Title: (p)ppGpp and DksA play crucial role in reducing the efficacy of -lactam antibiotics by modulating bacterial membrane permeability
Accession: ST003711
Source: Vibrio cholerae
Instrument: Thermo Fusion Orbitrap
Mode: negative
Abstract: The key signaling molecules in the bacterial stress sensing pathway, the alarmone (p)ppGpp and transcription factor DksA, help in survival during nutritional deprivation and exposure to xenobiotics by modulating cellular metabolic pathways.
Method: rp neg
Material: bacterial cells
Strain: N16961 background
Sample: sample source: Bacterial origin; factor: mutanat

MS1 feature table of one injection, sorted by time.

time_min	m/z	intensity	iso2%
9.74	646.9953	1.3e4	-
9.77	552.9920	2.9e4	-
9.77	446.9881	2.5e4	-
9.77	509.0042	2.5e4	-
9.77	733.0294	2.3e4	-
9.77	553.0113	2.3e4	-
9.77	593.0234	2.2e4	-
9.77	558.9828	2.1e4	-
9.77	442.9952	2.1e4	-
9.77	679.0567	2.0e4	-
9.77	713.0233	1.9e4	-
9.77	398.9872	1.8e4	-
9.77	625.0292	1.7e4	-
9.77	521.0228	1.7e4	-
9.77	471.0253	1.6e4	-
9.77	639.0071	1.6e4	-
9.77	682.9964	1.4e4	-
9.77	555.0265	1.3e4	-
9.80	466.9937	3.2e4	-
9.80	701.0232	3.2e4	-
9.80	495.0078	2.4e4	-
9.80	499.0025	2.4e4	-
9.80	535.0205	2.4e4	-
9.80	595.0385	2.3e4	-
9.80	422.9876	2.2e4	-
9.80	643.0202	2.2e4	-
9.80	557.0232	2.2e4	-
9.80	589.0295	2.1e4	-
9.80	573.0173	2.0e4	-
9.80	629.0597	2.0e4	-
9.80	659.0144	2.0e4	-
9.80	459.3271	1.9e4	-
9.80	653.0052	1.9e4	-
9.80	672.9920	1.9e4	-
9.80	553.0287	1.8e4	-
9.80	539.0325	1.8e4	-
9.80	515.0313	1.8e4	-
9.80	659.0512	1.7e4	-
9.80	667.0210	1.7e4	-
9.80	614.9890	1.6e4	-
9.80	709.0116	1.6e4	-
9.80	577.0478	1.6e4	-
9.80	496.9850	1.4e4	-
9.80	623.0138	1.4e4	-
9.80	663.0087	1.4e4	-
9.80	729.0543	1.3e4	-
9.83	590.9888	3.4e4	-
9.83	687.0075	3.1e4	-
9.83	475.0003	3.0e4	-
9.83	681.0169	2.9e4	-
9.83	523.3044	2.9e4	-
9.83	531.0073	2.9e4	-
9.83	519.0070	2.7e4	-
9.83	543.0073	2.6e4	-
9.83	611.0141	2.6e4	-
9.83	695.0326	2.6e4	-
9.83	533.0222	2.4e4	-
9.83	506.9890	2.4e4	-
9.83	532.9859	2.3e4	-
9.83	560.9983	2.3e4	-
9.83	609.0174	2.2e4	-
9.83	697.0116	2.2e4	-
9.83	541.0107	2.1e4	-
9.83	599.0334	2.1e4	-
9.83	617.0238	2.1e4	-
9.83	500.9795	2.0e4	-
9.83	667.0014	1.9e4	-
9.83	591.0083	1.9e4	-
9.83	625.0109	1.8e4	-
9.83	516.9930	1.8e4	-
9.83	612.9929	1.7e4	-
9.83	618.9839	1.7e4	-
9.83	691.0211	1.6e4	-
9.83	650.9905	1.6e4	-
9.83	623.0332	1.6e4	-
9.83	556.9866	1.6e4	-
9.83	693.0170	1.5e4	-
9.83	657.0359	1.5e4	-
9.83	745.0299	1.4e4	-
9.83	765.0354	1.3e4	-
9.83	653.0425	1.2e4	-
9.86	551.0130	3.3e4	-
9.86	410.9877	3.3e4	-
9.86	596.9982	3.1e4	-
9.86	511.0008	2.9e4	-
9.86	512.9982	2.7e4	-
9.86	513.0177	2.4e4	-
9.86	629.0045	2.4e4	-
9.86	575.0145	2.4e4	-
9.86	585.0175	2.3e4	-
9.86	645.0357	2.3e4	-
9.86	488.9795	2.3e4	-
9.86	719.0137	2.2e4	-
9.86	607.0203	2.1e4	-
9.86	627.0079	1.9e4	-
9.86	591.0267	1.9e4	-
9.86	855.4623	1.8e4	-
9.86	661.0105	1.7e4	-
9.86	588.9925	1.7e4	-
9.86	621.0359	1.7e4	-
